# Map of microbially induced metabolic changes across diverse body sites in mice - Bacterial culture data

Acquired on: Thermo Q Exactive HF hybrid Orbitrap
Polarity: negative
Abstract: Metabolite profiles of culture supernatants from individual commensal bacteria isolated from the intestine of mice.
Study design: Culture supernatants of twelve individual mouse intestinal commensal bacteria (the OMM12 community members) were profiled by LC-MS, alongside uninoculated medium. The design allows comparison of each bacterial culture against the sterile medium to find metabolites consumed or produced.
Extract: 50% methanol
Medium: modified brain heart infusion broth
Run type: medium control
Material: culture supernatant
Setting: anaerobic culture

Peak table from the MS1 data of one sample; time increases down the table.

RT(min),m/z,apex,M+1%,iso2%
1.08,100.914,2.5e4,-,-
1.08,110.998,1.9e4,-,-
1.08,359.032,1.9e4,14,-
1.08,259.107,1.3e4,-,-
1.08,144.891,1.2e4,-,-
1.08,252.947,1.2e4,-,-
1.09,136.862,2.7e4,-,-
1.09,115.897,2.2e4,-,-
1.09,73.029,1.6e4,-,-
1.09,97.029,1.2e4,-,-
1.10,115.943,2.3e4,-,-
1.10,112.016,2.2e4,-,-
1.10,100.926,2.0e4,-,-
1.10,290.175,1.5e4,23,-
1.12,179.055,8.7e4,6,-
1.12,94.004,6.2e4,-,-
1.12,142.087,4.3e4,-,-
1.12,428.184,3.9e4,21,7
1.12,115.039,2.8e4,-,-
1.12,186.113,2.6e4,11,-
1.12,84.009,2.5e4,-,-
1.12,215.972,1.9e4,-,-
1.12,133.050,1.8e4,-,-
1.12,179.006,1.2e4,-,-
1.13,90.009,6.2e4,-,-
1.17,102.985,3.9e4,-,-
1.17,83.025,3.2e4,-,-
1.17,100.926,2.0e4,-,-
1.18,440.967,1.1e4,24,-
1.19,146.927,1.7e4,-,-
1.22,131.034,5.0e4,-,-
1.22,151.947,1.4e4,-,-
1.22,209.044,1.4e4,-,-
1.22,276.123,1.2e4,-,-
1.23,100.926,2.3e4,-,-
1.23,212.936,1.9e4,-,-
1.26,328.808,3.9e4,-,-
1.27,262.143,2.6e4,17,-
1.27,100.926,2.3e4,-,-
1.27,207.050,1.1e4,-,-
1.29,111.008,1.5e4,-,-
1.29,144.996,1.3e4,-,-
1.31,186.022,5.1e4,-,-
1.31,166.050,1.8e4,-,-
1.31,111.045,1.2e4,-,-
1.31,212.038,1.2e4,-,-
1.31,244.920,1.1e4,-,-
1.32,84.009,3.1e4,-,-
1.33,100.926,2.0e4,-,-
1.34,142.032,6.3e4,7,-
1.34,146.927,1.7e4,-,-
1.34,108.045,1.4e4,-,-
1.36,142.087,4.7e4,7,-
1.36,241.107,1.3e4,-,-
1.37,212.092,1.1e4,-,-
1.37,148.069,1.1e4,-,-
1.40,125.060,1.1e4,-,-
1.42,310.840,1.8e4,-,-
1.43,344.123,2.4e4,21,-
1.43,218.084,1.8e4,12,-
1.45,287.087,2.4e4,-,-
1.45,95.025,1.9e4,-,-
1.45,172.061,1.7e4,-,-
1.46,114.055,5.6e4,6,-
1.46,281.123,5.0e4,11,-
1.46,202.907,1.9e4,-,-
1.46,184.006,1.3e4,-,-
1.48,148.952,6.1e4,-,-
1.48,166.053,2.7e4,-,-
1.48,93.009,1.1e4,-,-
1.50,218.048,4.7e4,8,-
1.50,130.050,1.2e4,-,-
1.51,83.025,5.4e4,-,-
1.51,141.019,4.6e4,-,-
1.51,154.050,4.5e4,6,-
1.51,234.112,3.7e4,13,-
1.51,238.107,1.4e4,-,-
1.51,273.901,1.1e4,-,-
1.52,84.009,7.2e4,-,-
1.52,259.107,2.9e4,-,-
1.52,297.133,2.5e4,20,-
1.52,305.113,1.2e4,-,-
1.53,115.943,1.9e4,-,-
1.53,84.990,1.2e4,-,-
1.55,306.093,3.6e4,-,-
1.56,75.008,1.7e4,-,-
1.56,221.044,1.4e4,-,-
1.57,152.034,2.9e4,-,-
1.57,146.927,2.1e4,-,-
1.57,244.849,1.3e4,-,-
1.58,204.040,2.0e4,-,-
1.58,100.926,1.9e4,-,-
1.60,234.076,4.9e4,11,-
1.60,382.196,1.6e4,-,-
1.60,246.846,1.5e4,-,-
1.61,257.113,1.3e4,-,-
1.64,100.927,1.4e4,-,-
1.64,191.973,1.1e4,-,-
1.65,237.978,5.4e4,-,-
1.65,269.916,2.5e4,-,-
1.65,173.962,1.5e4,-,-
1.66,184.097,8.5e4,9,-
1.66,131.034,5.6e4,-,-
1.66,115.897,2.4e4,-,-
1.66,100.926,1.5e4,-,-
1.66,257.149,1.3e4,-,-
1.67,83.025,5.7e4,-,-
1.67,144.066,4.1e4,-,-
1.67,73.029,1.9e4,-,-
1.69,184.060,4.5e4,7,-
1.69,271.931,2.2e4,15,-
1.70,241.118,9.8e4,-,-
1.70,172.006,7.7e4,7,5
1.70,202.107,2.5e4,-,-
1.70,101.006,1.7e4,-,-
1.72,116.995,3.0e4,-,-
1.72,100.952,2.6e4,-,-
1.75,116.035,8.7e4,3,-
1.75,105.989,8.5e4,-,-
1.75,117.042,5.4e4,-,-
1.75,116.995,4.4e4,-,-
1.75,146.927,1.6e4,-,-
1.75,98.024,1.6e4,-,-
1.76,93.009,3.3e4,-,-
1.77,174.977,1.3e4,-,-
1.78,284.930,3.7e4,-,-
1.78,74.032,1.2e4,-,-
1.80,117.042,6.6e4,-,-
1.80,171.831,2.9e4,-,-
1.80,100.952,2.7e4,-,-
1.80,115.943,2.4e4,-,-
1.80,242.121,1.1e4,-,-
1.81,116.995,5.0e4,-,-
1.81,83.025,4.1e4,-,-
1.81,171.830,2.2e4,-,-
1.81,288.964,1.1e4,-,-
1.82,167.836,8.0e4,-,-
1.82,169.833,7.4e4,-,-
1.82,185.006,5.0e4,-,-
1.82,273.000,3.4e4,9,12
1.82,214.949,2.0e4,-,-
1.83,119.023,8.4e4,4,-
1.83,235.917,6.8e4,-,-
1.83,199.941,6.2e4,6,-
1.83,277.859,4.9e4,5,100
1.83,217.943,4.6e4,-,-
1.83,227.012,3.9e4,9,-
1.83,237.914,2.0e4,-,-
1.83,215.037,1.8e4,-,-
1.83,281.853,1.7e4,-,-
1.84,169.834,3.0e4,-,-
1.84,100.914,2.5e4,-,-
1.84,115.897,1.8e4,-,-
1.84,296.966,1.6e4,-,-
1.84,178.940,1.2e4,-,-
1.84,144.890,1.1e4,-,-
1.84,241.883,1.1e4,-,-
1.86,84.009,8.4e4,-,-
1.86,173.828,1.1e4,-,-
1.87,153.868,6.4e4,-,-
1.87,100.926,1.4e4,-,-
1.88,155.865,3.8e4,-,-
1.88,144.029,3.3e4,-,-
1.88,117.042,1.9e4,16,-
1.89,226.071,6.1e4,12,-
1.89,258.030,1.5e4,-,-
1.91,139.001,5.2e4,-,-
1.91,116.996,3.9e4,-,-
1.91,100.040,1.8e4,-,-
1.91,146.927,1.7e4,-,-
1.91,224.016,1.6e4,-,-
1.91,117.027,1.2e4,-,-
1.92,133.050,2.1e4,-,-
1.92,100.914,2.0e4,-,-
1.94,83.025,5.2e4,-,-
1.94,85.999,1.1e4,-,-
1.96,527.248,3.0e4,-,-
1.97,84.009,1.1e5,-,-
1.97,117.042,1.9e4,-,-
1.97,100.926,1.6e4,-,-
1.98,144.066,7.3e4,7,-
2.01,83.025,4.6e4,-,-
2.01,75.008,3.9e4,-,-
2.01,253.792,1.3e4,-,-
2.02,177.039,1.6e4,-,-
2.07,211.071,1.2e4,-,-
2.07,251.920,1.2e4,-,-
2.08,100.926,1.9e4,-,-
2.10,412.052,1.3e4,-,-
2.10,119.034,1.2e4,-,-
2.11,202.907,2.4e4,-,-
2.11,251.947,1.3e4,-,-
2.11,212.936,1.3e4,-,-
2.12,83.025,5.6e4,-,-
2.12,187.071,1.2e4,-,-
2.13,226.119,7.8e4,10,-
2.13,227.103,4.0e4,11,-
2.13,212.055,3.2e4,8,-
2.13,230.102,2.4e4,10,-
2.13,209.066,1.2e4,-,-
